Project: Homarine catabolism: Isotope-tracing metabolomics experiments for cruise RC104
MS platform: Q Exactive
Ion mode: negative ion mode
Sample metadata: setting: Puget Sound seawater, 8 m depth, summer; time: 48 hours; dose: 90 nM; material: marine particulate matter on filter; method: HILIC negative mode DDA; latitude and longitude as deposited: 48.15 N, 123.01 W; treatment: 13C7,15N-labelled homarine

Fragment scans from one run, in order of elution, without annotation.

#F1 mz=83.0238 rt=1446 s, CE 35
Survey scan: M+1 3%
msms = [(83.0238,1.00),(65.0133,0.05),(68.0003,0.02),(65.9974,0.02)]

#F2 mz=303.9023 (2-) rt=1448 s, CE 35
msms = [(400.8676,1.00),(74.9925,0.91),(188.9386,0.39),(224.9475,0.32),(140.9645,0.32),(294.9034,0.30),(206.9367,0.28),(180.9573,0.23),(312.9144,0.17),(206.9492,0.16),(506.8320,0.13),(158.9752,0.10),(246.9299,0.09),(356.9041,0.07),(75.9933,0.05),(378.8733,0.04),(283.9065,0.04),(352.8948,0.04),(225.9482,0.03),(56.9945,0.03),(401.8718,0.03),(418.8654,0.02),(207.9378,0.02)]

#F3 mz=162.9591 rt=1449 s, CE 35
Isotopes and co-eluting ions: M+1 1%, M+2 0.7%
msms = [(56.9946,1.00),(122.9664,0.67),(140.9771,0.39),(162.9592,0.17),(96.9872,0.03)]

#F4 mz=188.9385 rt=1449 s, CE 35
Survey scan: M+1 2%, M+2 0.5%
msms = [(188.9387,1.00),(56.9946,0.91),(59.9841,0.14),(162.9593,0.07)]

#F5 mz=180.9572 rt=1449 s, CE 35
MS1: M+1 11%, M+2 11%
msms = [(74.9926,1.00),(140.9645,0.48),(158.9752,0.16),(180.9573,0.05),(56.9946,0.02)]

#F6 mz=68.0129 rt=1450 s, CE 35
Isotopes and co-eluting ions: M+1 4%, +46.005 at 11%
msms = [(68.0129,1.00),(50.0024,0.37),(65.9973,0.03)]

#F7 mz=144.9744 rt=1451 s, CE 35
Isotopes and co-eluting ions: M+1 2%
msms = [(56.9946,1.00),(118.0399,0.24),(60.9919,0.16),(100.9842,0.07),(92.8597,0.06),(119.9396,0.06),(92.0787,0.06),(96.8660,0.05),(81.8943,0.05)]

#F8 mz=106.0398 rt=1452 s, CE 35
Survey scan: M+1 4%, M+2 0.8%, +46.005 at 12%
msms = [(106.0398,1.00),(65.0133,0.16),(64.0180,0.10),(65.9973,0.03),(67.9396,0.01),(54.9700,0.01)]

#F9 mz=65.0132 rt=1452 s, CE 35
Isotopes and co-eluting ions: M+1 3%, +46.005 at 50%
msms = [(65.0133,1.00),(64.0055,0.05)]

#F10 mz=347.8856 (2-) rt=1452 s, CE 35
msms = [(188.9386,1.00),(400.8677,0.75),(294.9034,0.67),(206.9493,0.36),(312.9143,0.32),(347.8857,0.16),(56.9946,0.13),(506.8321,0.10),(162.9592,0.06),(356.9044,0.05),(59.9840,0.03),(401.8711,0.02)]

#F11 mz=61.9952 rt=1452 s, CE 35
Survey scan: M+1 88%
msms = [(61.9952,1.00),(61.9871,0.94),(60.9919,0.01)]

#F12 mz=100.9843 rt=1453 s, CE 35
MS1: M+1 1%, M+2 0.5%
msms = [(56.9946,1.00),(60.9919,0.47),(66.9928,0.06),(73.9237,0.06)]

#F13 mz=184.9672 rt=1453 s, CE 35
msms = [(158.0352,1.00),(122.9664,0.45),(144.9983,0.44),(73.9516,0.43),(67.9585,0.38),(91.0291,0.37),(168.2105,0.37),(61.0234,0.34)]

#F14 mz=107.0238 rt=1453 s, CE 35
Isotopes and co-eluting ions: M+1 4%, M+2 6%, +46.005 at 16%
msms = [(65.0133,1.00),(65.9973,0.34),(107.0240,0.18),(64.0055,0.09),(66.0086,0.05),(64.0181,0.02)]

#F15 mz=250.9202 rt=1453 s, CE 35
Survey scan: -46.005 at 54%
msms = [(74.9925,1.00),(188.9386,0.34),(206.9492,0.19),(246.9297,0.10),(75.9933,0.09),(140.9645,0.08),(65.0133,0.04),(56.9945,0.04),(224.9476,0.04),(206.9371,0.03),(158.9750,0.03),(219.1350,0.02)]

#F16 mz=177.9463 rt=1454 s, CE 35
msms = [(71.9817,1.00),(151.0505,0.08),(65.9973,0.05),(137.0346,0.04),(122.9665,0.04),(109.0396,0.03),(107.0239,0.03),(160.0508,0.03),(119.0240,0.03),(65.0133,0.03),(121.0396,0.03),(56.9946,0.03),(133.0396,0.03),(148.0508,0.03),(177.9466,0.02),(136.0508,0.02),(110.0236,0.02),(140.9771,0.02),(81.0447,0.02),(68.0130,0.02)]

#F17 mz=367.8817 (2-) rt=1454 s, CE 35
msms = [(400.8677,1.00),(188.9387,0.88),(294.9035,0.73),(334.8963,0.45),(312.9144,0.36),(347.8859,0.36),(206.9494,0.35),(506.8322,0.15),(228.9315,0.12),(367.8818,0.07),(56.9946,0.07),(162.9592,0.05),(356.9044,0.03),(401.8713,0.03),(718.7595,0.03),(348.3889,0.02)]

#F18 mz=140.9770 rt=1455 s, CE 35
msms = [(74.9926,1.00),(114.0085,0.06),(75.9933,0.04),(98.0232,0.03),(99.0551,0.03),(111.0188,0.02),(99.0188,0.02)]

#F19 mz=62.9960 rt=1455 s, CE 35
msms = [(62.9961,1.00)]

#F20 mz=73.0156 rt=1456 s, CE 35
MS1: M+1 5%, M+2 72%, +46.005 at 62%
msms = [(73.0157,1.00),(57.9922,0.10),(65.3863,0.02),(63.1450,0.02),(59.0456,0.02),(59.5944,0.02)]

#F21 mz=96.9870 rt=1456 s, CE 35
msms = [(56.9945,1.00),(80.9156,0.08),(78.9657,0.03),(82.0161,0.02),(69.0081,0.02)]

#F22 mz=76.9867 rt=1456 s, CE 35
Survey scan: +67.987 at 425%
msms = [(59.9840,1.00),(76.9868,0.05)]

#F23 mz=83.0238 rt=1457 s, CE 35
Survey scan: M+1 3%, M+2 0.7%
msms = [(83.0238,1.00),(65.0133,0.05),(68.0004,0.03),(65.9973,0.01)]

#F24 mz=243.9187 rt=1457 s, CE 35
msms = [(188.9387,1.00),(206.9494,0.50),(56.9946,0.25),(243.9188,0.08),(162.9593,0.07),(59.9840,0.03)]

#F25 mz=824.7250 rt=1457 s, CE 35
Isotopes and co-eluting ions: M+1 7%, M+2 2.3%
msms = [(400.8677,1.00),(824.7252,0.93),(612.7972,0.36),(506.8327,0.24),(718.7622,0.13),(188.9386,0.11),(294.9033,0.08),(312.9149,0.04),(206.9491,0.03),(59.9397,0.03),(557.0430,0.02),(124.9878,0.02),(751.6372,0.02),(395.9268,0.02),(339.6941,0.02)]

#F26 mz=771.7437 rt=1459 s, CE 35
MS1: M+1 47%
msms = [(771.7435,1.00),(188.9386,0.78),(400.8675,0.51),(56.9946,0.34),(206.9494,0.31),(294.9037,0.26),(612.7962,0.25),(312.9145,0.17),(100.9844,0.13),(665.7798,0.11),(302.0175,0.09),(59.9841,0.08),(506.8317,0.08),(60.9919,0.07),(144.9743,0.06),(356.9050,0.05),(332.3889,0.05),(250.9405,0.04),(712.2449,0.04),(276.9880,0.04),(309.8371,0.04),(278.8750,0.04),(184.1576,0.04),(438.6829,0.04),(81.9472,0.04),(162.9595,0.04),(58.0225,0.04),(72.9503,0.03),(74.9218,0.03),(75.0233,0.03)]

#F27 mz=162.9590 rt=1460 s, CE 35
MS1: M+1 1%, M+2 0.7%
msms = [(56.9945,1.00),(122.9664,0.71),(140.9770,0.43),(162.9591,0.16),(96.9870,0.02)]

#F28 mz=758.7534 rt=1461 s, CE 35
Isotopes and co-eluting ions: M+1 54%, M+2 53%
msms = [(400.8677,1.00),(718.7615,0.80),(758.7537,0.51),(665.7791,0.49),(612.7963,0.49),(506.8317,0.26),(56.9946,0.21),(100.9844,0.16),(188.9387,0.15),(60.9919,0.12),(294.9033,0.12),(206.9492,0.08),(144.9743,0.08),(312.9145,0.06),(718.8303,0.06),(666.2792,0.05),(652.7885,0.04),(226.9329,0.03),(226.9449,0.03),(59.9842,0.03),(59.9800,0.03),(67.0498,0.03)]

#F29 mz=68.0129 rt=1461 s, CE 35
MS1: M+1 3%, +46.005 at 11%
msms = [(68.0129,1.00),(50.0024,0.39),(65.9973,0.03)]

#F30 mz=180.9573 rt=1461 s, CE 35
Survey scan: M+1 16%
msms = [(74.9926,1.00),(140.9645,0.44),(158.9752,0.15),(180.9573,0.05),(56.9945,0.03)]

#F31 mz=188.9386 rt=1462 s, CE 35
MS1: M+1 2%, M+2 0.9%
msms = [(188.9387,1.00),(56.9946,0.90),(59.9841,0.15),(162.9592,0.06),(114.9637,0.02)]

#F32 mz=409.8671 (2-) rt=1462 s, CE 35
msms = [(409.8669,1.00),(400.8678,0.92),(389.8707,0.80),(188.9387,0.40),(246.9298,0.38),(378.8736,0.30),(74.9926,0.29),(294.9036,0.26),(418.8661,0.19),(206.9494,0.18),(352.8943,0.17),(312.9160,0.15),(140.9646,0.11),(506.8322,0.07),(398.8762,0.07),(390.3718,0.07),(418.8401,0.07),(356.9049,0.06),(612.7975,0.06),(416.8416,0.06),(224.9476,0.06),(206.9372,0.05),(401.8713,0.05),(484.8376,0.05),(180.9574,0.04),(376.8811,0.04),(396.8835,0.04),(158.9753,0.04),(718.7631,0.03),(458.8608,0.03),(590.8013,0.03),(402.8716,0.03),(462.8558,0.02),(250.9398,0.02),(417.8451,0.02),(162.9593,0.02)]

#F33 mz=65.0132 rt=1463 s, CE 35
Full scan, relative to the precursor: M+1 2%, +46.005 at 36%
msms = [(65.0133,1.00),(64.0055,0.04)]

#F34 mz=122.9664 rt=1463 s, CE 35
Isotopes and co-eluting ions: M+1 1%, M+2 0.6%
msms = [(56.9945,1.00),(59.9840,0.34),(122.9664,0.10),(81.0446,0.09),(65.0133,0.08),(82.0286,0.04),(74.0529,0.04),(54.9996,0.03),(63.9489,0.03),(55.9586,0.03)]

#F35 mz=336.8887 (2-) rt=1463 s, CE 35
msms = [(296.9076,1.00),(246.9296,0.88),(188.9386,0.86),(190.9429,0.65),(314.9185,0.55),(400.8676,0.53),(294.9034,0.38),(206.9493,0.32),(140.9645,0.27),(208.9536,0.23),(312.9145,0.22),(358.9083,0.17),(334.8964,0.16),(378.8731,0.09),(74.9925,0.08),(484.8384,0.08),(352.8939,0.07),(247.9306,0.06),(158.9753,0.06),(56.9945,0.05),(356.9036,0.05),(162.9590,0.04),(458.8578,0.03),(268.9241,0.03),(506.8323,0.03),(189.9419,0.03),(230.9356,0.02),(59.9841,0.02),(323.8999,0.02)]

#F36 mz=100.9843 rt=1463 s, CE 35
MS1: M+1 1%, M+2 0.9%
msms = [(56.9946,1.00),(60.9919,0.47),(84.6314,0.08),(74.0635,0.07),(84.7105,0.06),(64.1707,0.06),(73.8132,0.06),(77.3357,0.05),(58.3695,0.05)]

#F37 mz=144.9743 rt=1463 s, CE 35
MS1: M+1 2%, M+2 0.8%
msms = [(56.9946,1.00),(118.0398,0.17),(60.9919,0.12),(100.9841,0.10),(74.0349,0.06),(68.0265,0.05),(138.8646,0.04),(70.8853,0.04),(68.0817,0.04),(58.9631,0.04)]

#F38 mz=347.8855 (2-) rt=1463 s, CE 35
msms = [(188.9386,1.00),(400.8677,0.75),(294.9034,0.64),(206.9494,0.35),(312.9144,0.32),(347.8859,0.14),(56.9946,0.11),(506.8322,0.11),(162.9592,0.05),(356.9044,0.04),(59.9840,0.03),(216.8428,0.02),(401.8708,0.02)]

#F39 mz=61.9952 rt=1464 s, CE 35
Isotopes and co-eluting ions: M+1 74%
msms = [(61.9952,1.00),(60.0311,0.01)]

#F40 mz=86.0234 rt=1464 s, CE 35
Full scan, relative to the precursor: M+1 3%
msms = [(86.0235,1.00),(57.9922,0.04),(58.0286,0.04),(68.0130,0.03),(59.0126,0.01),(58.8903,0.01)]
